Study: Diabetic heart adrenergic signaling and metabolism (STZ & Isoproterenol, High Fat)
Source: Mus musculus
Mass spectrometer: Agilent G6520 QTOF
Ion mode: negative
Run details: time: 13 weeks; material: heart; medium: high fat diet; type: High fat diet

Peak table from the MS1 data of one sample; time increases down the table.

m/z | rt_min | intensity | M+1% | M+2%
489.257 | 26.64 | 1.5e3 | - | -
645.332 | 26.64 | 8.8e2 | - | -
729.338 | 26.64 | 8.6e2 | 45 | -
639.308 | 26.64 | 8.1e2 | - | -
214.902 | 26.66 | 2.4e3 | - | -
461.259 | 26.66 | 1.9e3 | - | -
416.252 | 26.66 | 1.5e3 | - | -
753.348 | 26.66 | 1.3e3 | 52 | -
701.349 | 26.66 | 1.1e3 | - | -
434.270 | 26.66 | 1.0e3 | - | -
390.233 | 26.66 | 1.0e3 | - | -
898.261 | 26.68 | 1.9e3 | 46 | -
449.269 | 26.68 | 1.6e3 | - | -
673.338 | 26.68 | 1.5e3 | - | -
697.325 | 26.68 | 9.5e2 | - | -
637.319 | 26.68 | 9.0e2 | - | -
700.354 | 26.68 | 9.0e2 | - | -
155.937 | 26.69 | 1.3e3 | - | -
309.087 | 26.69 | 1.3e3 | - | -
463.256 | 26.69 | 1.1e3 | - | -
755.376 | 26.69 | 8.9e2 | - | -
447.256 | 26.71 | 1.7e3 | - | -
581.342 | 26.71 | 1.5e3 | - | -
601.300 | 26.71 | 1.1e3 | - | -
475.279 | 26.71 | 1.1e3 | - | -
407.261 | 26.73 | 2.4e3 | - | -
699.354 | 26.73 | 1.7e3 | - | -
459.285 | 26.73 | 1.4e3 | - | -
617.329 | 26.73 | 1.2e3 | - | -
433.275 | 26.74 | 3.7e3 | 30 | -
617.321 | 26.74 | 1.5e3 | - | -
663.325 | 26.74 | 1.1e3 | - | -
289.897 | 26.74 | 8.6e2 | - | -
448.252 | 26.74 | 8.3e2 | - | -
537.219 | 26.76 | 1.2e3 | - | -
242.164 | 26.76 | 1.1e3 | - | -
435.258 | 26.78 | 1.1e3 | - | -
551.239 | 26.79 | 9.9e2 | 51 | -
539.237 | 26.81 | 2.8e3 | - | -
157.113 | 26.81 | 2.3e3 | - | -
435.264 | 26.81 | 1.0e3 | - | -
230.974 | 26.81 | 8.5e2 | - | -
156.939 | 26.81 | 8.4e2 | - | -
515.259 | 26.83 | 9.5e2 | - | -
619.315 | 26.83 | 8.2e2 | - | -
563.094 | 26.84 | 1.3e3 | - | -
509.114 | 26.84 | 1.1e3 | - | -
301.142 | 26.84 | 8.9e2 | - | -
110.995 | 26.84 | 8.8e2 | - | -
428.993 | 26.84 | 8.7e2 | - | -
679.193 | 26.86 | 1.6e3 | 57 | -
393.011 | 26.86 | 1.4e3 | - | -
402.993 | 26.86 | 1.3e3 | - | -
247.031 | 26.86 | 9.9e2 | - | -
171.128 | 26.89 | 2.4e3 | - | -
337.881 | 26.89 | 1.0e3 | - | -
659.296 | 26.89 | 1.0e3 | - | -
194.898 | 26.94 | 3.1e3 | - | -
280.968 | 26.94 | 1.4e3 | - | -
488.266 | 26.94 | 8.9e2 | - | -
314.892 | 26.94 | 8.2e2 | - | -
399.035 | 26.96 | 2.3e3 | 42 | 60
330.962 | 26.96 | 2.0e3 | - | -
661.322 | 26.98 | 9.6e2 | - | -
503.262 | 26.98 | 9.3e2 | - | -
380.959 | 26.99 | 3.2e3 | - | -
444.953 | 27.01 | 1.3e3 | - | -
1084.115 | 27.03 | 8.6e2 | - | -
321.059 | 27.03 | 8.0e2 | - | -
430.955 | 27.04 | 3.9e3 | - | -
381.188 | 27.04 | 1.5e3 | - | -
715.282 | 27.04 | 1.4e3 | - | -
793.257 | 27.04 | 9.6e2 | 43 | -
494.950 | 27.06 | 1.9e3 | - | -
1100.255 | 27.06 | 9.0e2 | - | -
259.908 | 27.08 | 1.3e3 | - | -
357.073 | 27.08 | 1.2e3 | - | -
116.954 | 27.08 | 1.2e3 | - | -
423.027 | 27.08 | 8.6e2 | - | -
480.951 | 27.09 | 2.9e3 | - | -
210.919 | 27.09 | 1.8e3 | - | -
199.159 | 27.09 | 1.5e3 | - | -
282.239 | 27.09 | 9.2e2 | - | -
665.307 | 27.09 | 8.6e2 | 51 | -
544.945 | 27.11 | 1.6e3 | - | -
663.320 | 27.11 | 1.4e3 | 65 | -
1112.943 | 27.11 | 9.8e2 | - | -
293.162 | 27.11 | 9.3e2 | - | -
379.054 | 27.13 | 1.3e3 | - | -
303.215 | 27.13 | 1.0e3 | - | -
523.080 | 27.14 | 9.7e2 | - | -
667.295 | 27.16 | 1.4e3 | 54 | -
530.946 | 27.16 | 1.3e3 | - | -
594.939 | 27.16 | 9.6e2 | - | -
214.902 | 27.18 | 9.9e2 | - | -
665.318 | 27.18 | 8.9e2 | - | -
383.051 | 27.18 | 8.1e2 | - | -
520.090 | 27.19 | 4.3e3 | - | -
407.256 | 27.19 | 1.4e3 | - | -
465.261 | 27.19 | 8.8e2 | - | -
